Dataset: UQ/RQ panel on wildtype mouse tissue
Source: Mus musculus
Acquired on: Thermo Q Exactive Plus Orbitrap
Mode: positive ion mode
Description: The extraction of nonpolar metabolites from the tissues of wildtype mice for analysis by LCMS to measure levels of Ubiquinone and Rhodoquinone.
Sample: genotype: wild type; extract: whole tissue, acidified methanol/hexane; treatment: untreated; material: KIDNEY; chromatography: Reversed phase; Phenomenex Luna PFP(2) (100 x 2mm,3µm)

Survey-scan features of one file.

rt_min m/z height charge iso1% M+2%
0.64 801.683 1.9e4 - - -
0.64 822.611 1.8e4 - - -
0.64 830.514 2.8e4 - - -
0.64 854.577 2.7e4 - - -
0.64 753.562 4.3e4 - - -
0.64 856.586 2.3e4 - - -
0.64 942.486 2.0e4 - - -
0.64 863.566 1.8e4 - - -
0.64 860.515 1.8e4 - - -
0.65 745.572 2.7e4 - - -
0.65 765.522 3.9e4 - - -
0.65 747.592 3.1e4 - - -
0.65 788.660 4.4e4 - - -
0.65 625.518 4.0e4 - - -
0.65 900.573 2.0e4 - - -
0.66 704.583 6.1e4 - - -
0.66 890.588 2.3e4 - - -
0.66 737.581 1.8e4 - - -
0.66 653.545 4.1e4 - - -
0.66 850.481 1.9e4 1 53 -
0.66 866.473 2.0e4 - - -
0.66 779.569 2.0e4 - - -
0.67 930.604 2.2e4 - - -
0.67 728.554 3.0e4 1 36 -
0.67 858.504 2.5e4 - - -
0.67 722.505 2.1e4 - - -
0.67 634.448 1.8e4 - - -
0.67 616.463 4.6e4 1 32 -
0.67 772.560 3.3e4 - - -
0.67 686.200 2.2e4 - - -
0.67 892.477 2.0e4 - - -
0.67 763.550 4.7e4 - - -
0.67 841.549 1.8e4 - - -
0.68 772.580 3.5e4 - - -
0.68 692.525 3.5e4 - - -
0.68 788.646 5.3e4 1 30 -
0.68 846.467 2.2e4 1 54 -
0.68 716.525 6.9e4 - - -
0.68 796.582 4.2e4 1 39 -
0.68 720.556 3.6e4 - - -
0.68 626.520 1.9e4 - - -
0.68 876.526 2.5e4 1 62 -
0.68 913.575 2.0e4 - - -
0.69 876.541 2.8e4 - - -
0.69 768.846 2.0e4 - - -
0.69 892.490 2.0e4 - - -
0.69 727.547 6.1e4 - - -
0.69 840.548 3.1e4 - - -
0.69 739.549 4.8e4 - - -
0.70 674.507 2.7e4 - - -
0.70 717.527 3.3e4 - - -
0.71 833.587 4.3e4 - - -
0.72 830.529 4.0e4 - - -
0.72 733.558 3.0e4 - - -
0.72 907.621 3.4e4 - - -
0.72 620.437 2.1e4 1 48 -
0.73 876.543 3.0e4 - - -
0.73 788.653 4.7e4 - - -
0.73 601.336 2.9e4 - - -
0.73 930.613 2.8e4 - - -
0.73 856.589 2.7e4 - - -
0.73 858.509 2.6e4 - - -
0.73 850.493 2.1e4 - - -
0.73 863.566 2.0e4 1 70 -
0.74 890.597 1.9e4 - - -
0.74 929.591 5.2e4 - - -
0.74 926.523 3.5e4 - - -
0.74 933.540 2.7e4 - - -
0.74 902.567 2.3e4 - - -
0.74 900.561 2.1e4 - - -
0.74 949.515 1.8e4 - - -
0.74 860.517 1.8e4 1 86 -
0.75 885.547 2.6e4 - - -
0.75 846.514 2.1e4 1 62 -
0.75 925.516 6.5e4 - - -
0.75 831.532 5.1e4 - - -
0.75 833.440 4.5e4 - - -
0.75 880.602 3.4e4 - - -
0.75 854.573 3.1e4 - - -
0.75 844.525 4.6e4 - - -
0.75 858.531 2.6e4 - - -
0.75 872.563 2.6e4 1 67 -
0.75 731.599 2.0e4 - - -
0.75 833.588 4.8e4 - - -
0.75 848.557 4.0e4 1 52 -
0.75 773.521 2.8e4 - - -
0.75 849.559 1.8e4 - - -
0.76 798.534 5.0e4 1 44 22
0.76 796.527 3.8e4 - - -
0.76 872.554 2.9e4 - - -
0.76 927.528 2.2e4 - - -
0.76 857.566 1.9e4 - - -
0.76 772.523 6.5e4 - - -
0.76 829.556 3.1e4 - - -
0.76 757.556 2.9e4 - - -
0.76 845.533 2.6e4 - - -
0.77 874.507 1.8e4 1 58 -
0.77 765.523 2.5e4 - - -
0.77 930.615 2.4e4 - - -
0.77 828.551 6.0e4 - - -
0.77 858.516 3.1e4 - - -
0.77 833.571 3.9e4 - - -
0.77 805.560 3.3e4 - - -
0.78 796.547 3.7e4 - - -
0.78 856.579 3.7e4 - - -
0.79 880.578 2.4e4 - - -
0.79 772.552 4.1e4 - - -
0.79 745.574 2.9e4 - - -
0.79 763.554 3.7e4 - - -
0.81 789.541 2.8e4 - - -
0.82 765.523 3.4e4 - - -
0.82 907.595 2.2e4 - - -
0.82 829.548 2.0e4 - - -
0.82 860.517 1.9e4 - - -
0.82 788.642 3.6e4 - - -
0.82 731.590 2.1e4 - - -
0.82 693.525 1.8e4 - - -
0.83 880.578 2.2e4 - - -
0.83 688.519 1.8e4 - - -
0.83 768.264 3.3e4 - - -
0.84 772.559 4.2e4 - - -
0.84 731.605 2.2e4 - - -
0.84 926.511 2.0e4 - - -
0.84 900.565 1.9e4 - - -
0.84 863.559 1.8e4 - - -
0.84 768.777 3.9e4 - - -
0.84 769.845 1.9e4 - - -
0.85 722.508 2.1e4 - - -
0.85 830.535 3.9e4 1 45 -
0.85 876.529 2.8e4 1 55 -
0.85 856.579 2.7e4 - - -
0.85 869.473 2.1e4 - - -
0.85 768.664 7.0e4 1 47 11
0.86 840.553 4.5e4 1 50 -
0.86 763.566 3.0e4 - - -
0.86 880.601 2.5e4 - - -
0.86 883.530 1.9e4 - - -
0.87 830.560 3.5e4 - - -
0.87 763.562 3.5e4 - - -
0.87 788.655 4.4e4 - - -
0.87 890.598 2.0e4 - - -
0.88 829.552 2.7e4 - - -
0.88 758.233 2.4e4 - - -
0.88 853.514 2.1e4 - - -
0.88 907.606 2.7e4 - - -
0.88 779.572 1.9e4 - - -
0.89 769.265 2.2e4 - - -
0.89 731.593 1.9e4 - - -
0.89 772.570 4.5e4 - - -
0.89 731.614 2.1e4 - - -
0.89 789.472 3.2e4 - - -
0.89 907.625 2.7e4 - - -
0.90 619.520 1.9e4 1 36 -
0.90 830.546 3.6e4 - - -
0.90 601.335 2.6e4 - - -
0.91 753.554 3.9e4 - - -
0.91 858.516 3.8e4 - - -
0.92 856.559 3.2e4 - - -
0.92 758.232 2.3e4 - - -
0.92 884.531 2.4e4 - - -
0.92 788.659 3.9e4 - - -
0.93 789.517 2.2e4 - - -
0.93 798.538 1.9e4 - - -
0.93 876.536 2.4e4 - - -
0.94 876.525 2.6e4 - - -
0.94 665.465 4.4e4 1 26 -
0.95 788.643 5.0e4 - - -
0.95 942.487 2.0e4 - - -
0.95 890.601 2.2e4 - - -
0.96 880.607 2.2e4 - - -
0.96 816.702 1.9e4 - - -
0.97 926.522 2.0e4 1 52 -
0.97 952.515 1.8e4 - - -
0.97 819.603 4.7e4 - - -
0.97 877.328 2.3e4 - - -
0.97 951.001 6.5e4 2 101 -
0.97 859.541 2.2e4 - - -
0.97 863.572 2.1e4 - - -
0.98 952.003 3.3e4 - - -
0.98 856.553 3.0e4 - - -
0.98 858.520 3.5e4 - - -
0.98 892.501 1.8e4 1 74 -
0.99 788.658 4.0e4 - - -
0.99 801.691 1.9e4 - - -
0.99 737.578 2.2e4 - - -
0.99 769.266 2.1e4 - - -
1.00 830.547 4.5e4 - - -
1.00 705.582 2.2e4 - - -
1.00 839.550 3.0e4 - - -
1.01 831.549 2.2e4 - - -
1.01 763.572 2.6e4 - - -
1.01 758.236 2.2e4 - - -
1.01 839.542 2.4e4 - - -
1.02 733.557 2.8e4 - - -
1.02 763.584 2.3e4 - - -
1.02 705.590 2.2e4 - - -
1.03 822.460 3.3e4 - - -
1.03 929.617 2.9e4 - - -
1.03 857.544 2.0e4 - - -
1.03 688.521 3.6e4 1 38 -
1.03 829.555 2.4e4 - - -
1.04 821.627 4.2e4 - - -
1.04 890.584 1.9e4 - - -
1.05 788.643 4.1e4 - - -
1.06 644.496 4.9e4 1 41 -
1.06 880.583 1.8e4 - - -
1.06 722.510 1.9e4 - - -
1.06 876.515 2.4e4 - - -
1.07 788.656 4.0e4 - - -
1.07 831.571 2.1e4 - - -
1.08 934.536 1.8e4 - - -
1.09 824.475 2.0e4 - - -
1.09 789.544 2.9e4 - - -
1.10 822.459 3.1e4 - - -
1.10 769.265 2.8e4 - - -
1.10 763.583 2.2e4 - - -
1.10 816.701 1.9e4 - - -
1.10 600.465 4.2e4 - - -
1.10 858.503 3.1e4 - - -
1.10 857.539 2.0e4 - - -
1.10 886.544 2.0e4 - - -
1.11 765.531 2.5e4 - - -
1.11 854.565 2.8e4 - - -
1.11 856.531 3.4e4 - - -
1.11 925.514 3.0e4 - - -
1.11 831.553 2.6e4 - - -
1.12 860.515 1.8e4 - - -
1.12 839.547 3.0e4 - - -
1.12 884.529 2.8e4 - - -
1.12 758.235 2.1e4 - - -
1.12 857.527 2.0e4 - - -
1.12 892.496 1.8e4 - - -
1.13 720.554 5.0e4 - - -
1.13 721.568 2.0e4 - - -
1.13 880.581 1.9e4 - - -
1.13 768.929 1.8e4 - - -
1.13 880.606 2.4e4 - - -
1.14 769.331 2.1e4 - - -
1.16 925.508 2.8e4 - - -
1.16 831.552 2.4e4 - - -
1.16 857.552 1.9e4 - - -
1.16 658.508 1.8e4 - - -
1.16 885.544 2.6e4 - - -
1.16 880.581 1.8e4 - - -
1.17 601.522 3.7e4 - - -
1.17 890.588 2.1e4 - - -
1.18 840.546 3.4e4 - - -
1.18 798.530 3.0e4 - - -
1.19 768.929 2.1e4 - - -
1.19 876.523 2.8e4 - - -
1.19 856.532 3.4e4 1 61 -
1.20 769.265 2.8e4 - - -
1.20 614.484 2.4e4 - - -
1.20 733.559 2.4e4 - - -
1.20 856.549 3.2e4 - - -
1.21 831.573 2.7e4 - - -
1.21 769.851 2.5e4 - - -
1.21 705.583 1.8e4 - - -
1.21 857.550 1.8e4 - - -
1.21 854.573 2.3e4 - - -
1.22 831.560 2.8e4 - - -
1.23 768.847 5.9e4 - - -
1.23 788.654 4.3e4 - - -
1.23 765.526 2.5e4 - - -
1.24 856.532 3.7e4 1 61 -
1.24 831.554 2.6e4 - - -
1.25 763.580 2.2e4 - - -
1.25 874.493 2.2e4 - - -
1.26 831.571 2.8e4 - - -
1.27 925.515 2.5e4 - - -
1.27 831.559 2.9e4 - - -
1.28 758.239 2.3e4 - - -
1.28 733.553 2.2e4 - - -
1.28 747.589 3.1e4 - - -
1.28 769.331 2.4e4 - - -
1.29 788.646 4.1e4 - - -
1.29 854.563 2.3e4 - - -
1.29 758.227 2.2e4 - - -
1.29 890.597 2.1e4 - - -
1.30 907.625 3.0e4 - - -
1.30 925.511 2.3e4 - - -
1.31 841.558 1.9e4 - - -
1.31 815.698 6.6e4 - - -
1.31 856.543 3.9e4 - - -
1.31 822.460 3.6e4 - - -
1.31 817.586 3.4e4 - - -
1.31 763.578 2.2e4 - - -
1.31 768.179 2.2e4 - - -
1.32 858.517 4.4e4 - - -
1.32 769.850 2.2e4 - - -
1.32 737.579 2.2e4 - - -
1.32 839.544 2.8e4 - - -
1.33 856.530 3.6e4 - - -
1.33 747.594 2.4e4 - - -
1.33 876.524 2.3e4 - - -
1.33 890.581 2.0e4 - - -
1.33 763.587 1.8e4 - - -
1.34 869.474 3.0e4 - - -
1.34 850.504 1.9e4 - - -
1.34 874.487 2.1e4 1 71 -
1.35 768.323 6.2e4 - - -
1.35 788.656 4.4e4 - - -
1.35 860.510 2.1e4 - - -
1.36 868.475 4.6e4 - - -
1.36 788.643 4.1e4 - - -
1.36 768.929 2.2e4 - - -
1.36 758.228 2.5e4 - - -
1.36 823.481 2.2e4 - - -
1.36 722.509 2.1e4 - - -
1.36 890.602 2.2e4 - - -
1.37 769.265 3.0e4 - - -
1.37 869.479 2.7e4 - - -
1.37 857.521 2.3e4 - - -
1.37 884.528 3.1e4 - - -
1.37 816.702 2.0e4 - - -
1.38 765.521 2.2e4 - - -
1.38 831.557 3.6e4 - - -
1.40 840.545 3.7e4 - - -
1.40 854.570 2.5e4 - - -
1.40 769.850 2.3e4 - - -
1.41 880.606 2.1e4 - - -
1.41 765.531 1.8e4 - - -
1.41 692.525 2.4e4 - - -
1.41 856.527 3.3e4 - - -
1.42 768.788 3.9e4 - - -
1.42 856.556 3.2e4 - - -
1.42 788.645 4.3e4 - - -
1.43 876.522 1.9e4 - - -
1.43 672.525 3.6e4 - - -
1.43 758.222 2.5e4 - - -
1.43 890.601 2.5e4 - - -
1.44 801.684 2.1e4 - - -
1.44 860.515 1.9e4 - - -
1.45 840.545 3.6e4 - - -
1.45 768.930 2.1e4 - - -
1.46 858.523 4.0e4 - - -
1.46 831.563 3.7e4 - - -
1.46 929.589 3.0e4 - - -
1.46 857.527 2.0e4 - - -
1.48 788.646 4.1e4 - - -
1.48 854.571 2.3e4 - - -
1.48 801.694 1.9e4 - - -
1.48 874.495 2.0e4 - - -
1.49 758.237 2.4e4 - - -
1.49 765.532 2.0e4 - - -
1.49 876.534 2.0e4 - - -
1.49 763.576 2.0e4 - - -
1.50 768.930 2.0e4 - - -
1.50 856.535 4.0e4 - - -
1.50 768.265 6.5e4 - - -
1.50 769.332 2.4e4 - - -
1.50 883.534 1.8e4 - - -
1.51 822.477 3.3e4 - - -
1.51 941.486 2.0e4 - - -
1.52 866.474 1.8e4 - - -
1.53 788.655 4.3e4 - - -
1.53 885.541 2.8e4 - - -
1.53 854.575 2.3e4 - - -
1.55 769.331 2.3e4 - - -
1.56 907.625 3.0e4 - - -
1.57 788.649 4.0e4 - - -
1.58 822.459 3.1e4 - - -
1.58 850.518 1.8e4 - - -
1.59 876.525 2.4e4 - - -
1.59 765.537 1.8e4 - - -
1.59 769.266 2.7e4 - - -
1.61 805.560 2.6e4 - - -
1.61 856.526 3.3e4 - - -
1.61 926.520 2.3e4 - - -
1.61 890.599 2.4e4 - - -
1.62 758.222 2.2e4 - - -
1.62 878.570 1.9e4 - - -
1.62 933.540 2.5e4 - - -
1.62 797.579 1.8e4 - - -
1.62 850.505 2.0e4 - - -
1.63 856.513 3.2e4 - - -
1.64 657.204 2.7e4 - - -
1.64 874.507 2.1e4 - - -
1.64 861.544 2.8e4 - - -
1.64 913.573 2.0e4 - - -
1.64 763.597 1.9e4 - - -
1.65 618.184 1.8e4 - - -
1.66 858.512 5.9e4 1 68 -
1.66 839.540 4.6e4 - - -
1.66 878.588 2.3e4 - - -
1.66 863.567 2.1e4 - - -
1.66 927.516 1.9e4 - - -
1.66 824.467 1.8e4 1 82 -
1.66 829.554 2.4e4 - - -
1.66 780.038 1.9e4 - - -
1.67 862.534 2.4e4 - - -
1.67 850.504 2.0e4 - - -
1.67 747.587 2.1e4 - - -
1.67 789.546 2.9e4 - - -
1.67 882.510 2.0e4 - - -
1.67 880.602 2.7e4 - - -
1.67 833.594 2.5e4 - - -
1.68 883.526 2.1e4 - - -
1.68 788.032 1.8e4 - - -
1.68 857.529 2.1e4 - - -
